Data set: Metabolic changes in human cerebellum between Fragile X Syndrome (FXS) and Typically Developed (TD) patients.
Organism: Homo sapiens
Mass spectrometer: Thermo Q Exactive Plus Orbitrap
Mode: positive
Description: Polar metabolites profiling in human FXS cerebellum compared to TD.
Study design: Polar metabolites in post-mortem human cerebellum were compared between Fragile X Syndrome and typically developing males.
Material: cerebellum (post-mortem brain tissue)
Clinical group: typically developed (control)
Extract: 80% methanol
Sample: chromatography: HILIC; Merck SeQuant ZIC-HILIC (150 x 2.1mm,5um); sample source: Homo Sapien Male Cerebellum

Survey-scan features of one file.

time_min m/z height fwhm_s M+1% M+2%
4.15 236.092 9.0e4 18 - -
4.15 211.200 2.6e4 40 - -
4.15 174.112 2.2e4 12 - -
4.15 510.436 2.0e4 15 - -
4.18 832.240 1.7e4 15 - -
4.20 269.161 6.0e4 28 - -
4.20 162.058 5.1e4 13 - -
4.20 219.174 2.6e4 42 - -
4.20 240.142 2.2e4 48 - -
4.20 294.206 2.2e4 23 - -
4.20 339.177 2.0e4 7 - -
4.23 759.221 3.5e4 117 - -
4.23 150.027 2.9e4 91 - -
4.23 214.144 2.6e4 19 - -
4.23 290.269 2.5e4 34 - -
4.23 87.045 2.5e4 7 - -
4.23 142.142 2.2e4 10 - -
4.25 169.097 6.3e4 16 - -
4.25 178.053 5.5e4 41 - -
4.25 176.038 4.2e4 16 - -
4.25 240.086 3.3e4 13 - -
4.25 289.033 3.2e4 9 - -
4.25 289.139 2.9e4 16 - -
4.25 273.059 2.8e4 10 - -
4.25 208.133 2.6e4 37 - -
4.25 266.013 2.6e4 34 - -
4.25 278.248 2.6e4 23 - -
4.25 504.265 2.1e4 10 - -
4.25 198.185 1.8e4 7 - -
4.25 141.091 1.8e4 19 - -
4.25 936.894 1.6e4 15 - -
4.28 187.108 6.0e4 20 - -
4.28 199.176 1.6e4 13 - -
4.30 302.171 4.9e4 15 - -
4.30 144.158 2.5e4 22 - -
4.30 377.229 2.3e4 12 - -
4.30 164.107 2.2e4 35 - -
4.30 81.070 1.9e4 12 - -
4.32 276.180 5.4e4 23 - -
4.32 180.102 3.0e4 101 - -
4.32 256.175 2.4e4 72 - -
4.32 334.172 2.3e4 15 - -
4.35 258.110 8.6e4 15 - -
4.35 148.043 4.6e4 12 - -
4.35 188.092 3.5e4 38 - -
4.35 193.095 2.7e4 44 - -
4.35 334.002 2.0e4 13 - -
4.35 195.138 1.9e4 12 - -
4.35 107.050 1.9e4 10 - -
4.37 260.160 9.7e4 23 - -
4.37 191.048 3.7e4 12 - -
4.37 147.065 1.9e4 12 - -
4.40 143.154 2.2e5 42 - -
4.40 233.915 1.0e5 12 - -
4.40 171.157 2.4e4 15 - -
4.40 150.091 2.3e4 7 - -
4.40 155.047 2.1e4 20 - -
4.40 168.102 1.8e4 10 - -
4.42 212.105 8.8e4 56 - -
4.42 247.111 6.5e4 18 - -
4.42 112.051 5.2e4 18 - -
4.42 251.054 3.8e4 60 - -
4.42 223.108 3.7e4 20 - -
4.42 292.103 3.6e4 39 - -
4.42 164.136 3.2e4 20 - -
4.45 156.042 2.0e5 7 - -
4.45 657.234 7.1e4 47 - -
4.45 120.102 4.8e4 19 - -
4.45 91.095 3.4e4 143 - -
4.45 157.984 2.7e4 50 - -
4.45 124.076 2.6e4 38 - -
4.45 133.101 2.5e4 13 - -
4.45 138.066 2.2e4 26 - -
4.45 230.175 2.2e4 26 - -
4.45 195.088 2.1e4 18 - -
4.45 176.143 2.0e4 6 - -
4.45 132.089 1.8e4 15 - -
4.47 258.074 4.1e4 19 - -
4.47 242.222 3.4e4 22 - -
4.47 344.227 2.4e4 64 - -
4.47 307.997 2.1e4 16 - -
4.47 293.074 2.1e4 9 - -
4.49 242.100 2.0e5 15 - -
4.49 271.092 1.5e5 13 - -
4.49 310.176 7.3e4 20 - -
4.49 137.065 6.5e4 12 - -
4.49 90.055 5.5e4 18 - -
4.49 265.176 5.4e4 12 - -
4.49 206.067 3.4e4 146 - -
4.49 122.086 3.1e4 16 - -
4.49 193.122 2.5e4 15 - -
4.49 160.043 2.4e4 29 - -
4.49 188.107 2.2e4 15 - -
4.52 202.107 2.2e5 19 - -
4.52 128.954 5.4e4 129 - -
4.52 74.099 4.6e4 15 - -
4.52 157.097 4.3e4 142 - -
4.52 97.040 3.0e4 15 - -
4.52 328.295 3.0e4 19 - -
4.52 212.081 3.0e4 54 - -
4.52 151.087 2.4e4 42 - -
4.54 184.097 9.6e4 18 - -
4.54 709.489 5.1e4 111 - -
4.54 302.196 3.2e4 34 - -
4.54 174.112 3.0e4 20 - -
4.54 136.087 3.0e4 10 - -
4.54 200.128 2.4e4 56 - -
4.54 230.139 1.8e4 9 - -
4.57 114.061 2.1e5 9 - -
4.57 114.060 1.0e5 13 - -
4.57 144.927 5.4e4 127 - -
4.57 221.116 4.5e4 20 - -
4.57 152.057 3.4e4 12 - -
4.57 392.287 2.8e4 34 - -
4.57 332.331 2.6e4 10 - -
4.57 304.300 2.3e4 29 - -
4.59 122.071 3.4e4 48 - -
4.59 370.233 2.9e4 85 - -
4.59 234.185 2.9e4 82 - -
4.59 203.111 2.9e4 7 - -
4.62 333.177 6.6e4 9 - -
4.62 274.092 5.9e4 41 - -
4.62 336.310 3.6e4 109 - -
4.62 136.112 3.2e4 181 - -
4.62 180.159 3.0e4 44 - -
4.62 202.166 2.8e4 16 - -
4.62 245.149 2.7e4 42 - -
4.62 288.013 2.0e4 19 - -
4.64 144.065 1.3e5 16 - -
4.64 176.092 3.9e4 49 - -
4.64 157.984 3.8e4 28 - -
4.64 536.165 2.9e4 10 - -
4.64 256.263 2.7e4 6 - -
4.64 237.196 2.4e4 20 - -
4.64 98.060 2.4e4 15 - -
4.64 215.102 2.2e4 10 - -
4.66 228.122 1.4e5 12 - -
4.66 235.973 6.9e4 12 - -
4.66 86.072 4.9e4 12 - -
4.66 158.030 4.8e4 7 - -
4.66 326.146 3.7e4 16 - -
4.66 335.174 3.2e4 10 - -
4.66 98.985 3.0e4 152 - -
4.66 103.087 3.0e4 89 - -
4.66 169.170 2.6e4 16 - -
4.66 276.126 2.3e4 7 - -
4.69 249.107 6.7e4 12 - -
4.69 155.093 5.9e4 10 - -
4.69 172.146 4.8e4 51 - -
4.69 258.170 4.1e4 28 - -
4.69 213.991 3.2e4 7 - -
4.69 252.039 2.4e4 6 - -
4.71 114.079 1.5e5 9 - -
4.71 114.057 1.4e5 13 - -
4.71 124.087 4.9e4 32 - -
4.71 134.081 4.9e4 22 - -
4.71 115.050 4.2e4 7 - -
4.71 125.082 2.8e4 23 - -
4.71 556.441 2.3e4 33 - -
4.74 114.106 1.1e5 15 - -
4.74 114.055 8.2e4 15 - -
4.74 259.049 5.0e4 13 - -
4.74 89.073 4.5e4 29 - -
4.74 150.007 3.2e4 19 - -
4.74 400.377 2.0e4 7 - -
4.76 221.074 3.1e4 133 - -
4.76 128.082 2.9e4 10 - -
4.76 158.093 2.3e4 17 - -
4.76 82.066 2.2e4 22 - -
4.79 171.076 1.1e5 19 - -
4.79 226.082 3.6e4 10 - -
4.79 334.002 2.9e4 12 - -
4.79 216.123 2.8e4 47 - -
4.79 126.991 2.6e4 38 - -
4.79 230.175 2.3e4 9 - -
4.79 129.066 2.2e4 9 - -
4.81 120.076 9.8e4 7 - -
4.81 74.095 4.7e4 16 - -
4.81 272.258 3.2e4 104 - -
4.81 84.064 2.8e4 25 - -
4.81 250.044 2.7e4 12 - -
4.83 143.082 2.0e5 12 - -
4.83 125.071 1.8e5 20 - -
4.83 91.055 1.3e5 16 - -
4.83 214.099 1.2e5 23 - -
4.83 178.006 7.5e4 15 - -
4.83 226.024 6.8e4 12 - -
4.83 121.078 5.6e4 15 - -
4.83 157.097 4.8e4 19 - -
4.83 150.091 2.9e4 9 - -
4.83 264.085 2.7e4 12 - -
4.83 165.102 2.2e4 17 - -
4.86 304.059 2.2e5 12 18 37
4.86 190.086 1.8e5 12 - -
4.86 107.049 1.7e5 12 - -
4.86 210.050 1.5e5 12 - -
4.86 167.084 1.3e5 10 - -
4.86 219.033 9.3e4 13 - -
4.86 209.069 8.8e4 13 - -
4.86 263.032 8.3e4 12 - -
